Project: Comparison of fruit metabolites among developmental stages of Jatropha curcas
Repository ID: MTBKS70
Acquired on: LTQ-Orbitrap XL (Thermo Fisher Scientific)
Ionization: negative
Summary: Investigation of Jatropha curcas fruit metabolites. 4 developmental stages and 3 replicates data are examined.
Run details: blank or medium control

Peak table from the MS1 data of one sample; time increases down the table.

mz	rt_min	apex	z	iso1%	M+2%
218.966	17.46	4.5e4	-	-	-
147.029	17.46	2.9e4	-	-	-
218.957	17.49	6.2e4	-	-	-
323.126	17.49	3.7e4	-	-	-
223.045	17.49	3.6e4	-	-	-
577.096	17.52	5.5e4	-	-	-
432.062	17.52	5.1e4	-	-	-
215.032	17.52	3.7e4	-	-	-
222.963	17.52	2.7e4	-	-	-
577.240	17.60	5.6e4	-	-	-
1181.434	17.60	5.1e4	-	-	-
577.165	17.60	4.7e4	-	-	-
380.127	17.63	2.6e4	-	-	-
1324.647	17.66	4.2e4	-	-	-
128.035	17.72	4.6e4	-	-	-
180.059	17.72	4.1e4	-	-	-
195.050	17.72	3.3e4	-	-	-
348.109	17.75	5.2e4	-	-	-
964.504	17.75	4.5e4	-	-	-
222.963	17.75	3.4e4	-	-	-
792.095	17.75	3.1e4	-	-	-
651.361	17.78	2.8e4	-	-	-
577.106	17.81	4.9e4	-	-	-
529.167	17.81	3.4e4	-	-	-
220.966	17.84	4.8e4	-	-	-
1137.653	17.84	4.6e4	-	-	-
577.401	17.87	4.9e4	-	-	-
577.336	17.87	4.2e4	-	-	-
198.025	17.90	2.9e4	-	-	-
348.919	17.99	3.7e4	-	-	-
577.587	17.99	3.6e4	-	-	-
209.066	17.99	3.3e4	-	-	-
412.100	18.02	5.4e4	-	-	-
215.032	18.02	3.7e4	-	-	-
195.051	18.02	3.6e4	-	-	-
188.708	18.05	5.7e4	-	-	-
867.291	18.10	3.4e4	-	-	-
387.113	18.10	3.1e4	-	-	-
348.087	18.13	5.3e4	-	-	-
577.297	18.13	4.5e4	-	-	-
188.733	18.13	3.2e4	-	-	-
1137.653	18.16	3.9e4	-	-	-
829.314	18.16	3.9e4	-	-	-
577.407	18.16	3.4e4	-	-	-
380.128	18.16	2.9e4	-	-	-
198.019	18.16	2.5e4	-	-	-
577.489	18.19	2.6e4	-	-	-
1041.605	18.22	5.9e4	-	-	-
348.109	18.22	5.4e4	-	-	-
223.045	18.22	4.1e4	-	-	-
1053.279	18.22	2.9e4	-	-	-
222.964	18.22	2.6e4	-	-	-
577.308	18.25	5.1e4	-	-	-
577.441	18.25	4.2e4	-	-	-
714.254	18.25	3.3e4	-	-	-
188.740	18.25	2.2e4	-	-	-
188.674	18.28	2.4e4	-	-	-
478.059	18.31	5.4e4	-	-	-
119.035	18.31	5.3e4	-	-	-
1100.678	18.31	4.8e4	-	-	-
577.325	18.31	4.8e4	-	-	-
220.966	18.31	4.5e4	-	-	-
577.190	18.31	4.3e4	-	-	-
207.056	18.31	3.3e4	-	-	-
577.467	18.31	3.1e4	-	-	-
124.980	18.31	2.4e4	-	-	-
577.161	18.34	5.4e4	-	-	-
218.957	18.37	5.3e4	-	-	-
1163.676	18.37	2.9e4	-	-	-
381.014	18.37	2.8e4	-	-	-
176.038	18.37	2.5e4	-	-	-
577.143	18.40	6.1e4	-	-	-
198.021	18.40	2.8e4	-	-	-
348.109	18.52	6.0e4	-	-	-
1162.673	18.52	4.6e4	-	-	-
1100.671	18.55	3.3e4	-	-	-
964.505	18.57	3.6e4	-	-	-
223.045	18.60	3.7e4	-	-	-
716.223	18.60	3.2e4	-	-	-
222.963	18.63	3.9e4	-	-	-
577.278	18.66	5.2e4	-	-	-
316.946	18.69	3.5e4	-	-	-
577.410	18.72	3.7e4	-	-	-
953.077	18.72	3.3e4	-	-	-
188.677	18.72	2.9e4	-	-	-
1181.439	18.75	5.5e4	-	-	-
188.708	18.78	5.1e4	-	-	-
188.736	18.78	2.4e4	-	-	-
348.089	18.81	5.9e4	-	-	-
162.839	18.81	3.0e4	-	-	-
248.077	18.81	2.5e4	-	-	-
577.151	18.87	4.7e4	-	-	-
149.045	18.87	3.8e4	-	-	-
1053.284	18.87	3.2e4	-	-	-
188.739	18.87	2.6e4	-	-	-
188.707	18.90	5.1e4	-	-	-
314.949	18.90	3.5e4	-	-	-
577.389	18.90	3.5e4	-	-	-
577.171	18.93	4.5e4	-	-	-
432.062	18.93	4.3e4	-	-	-
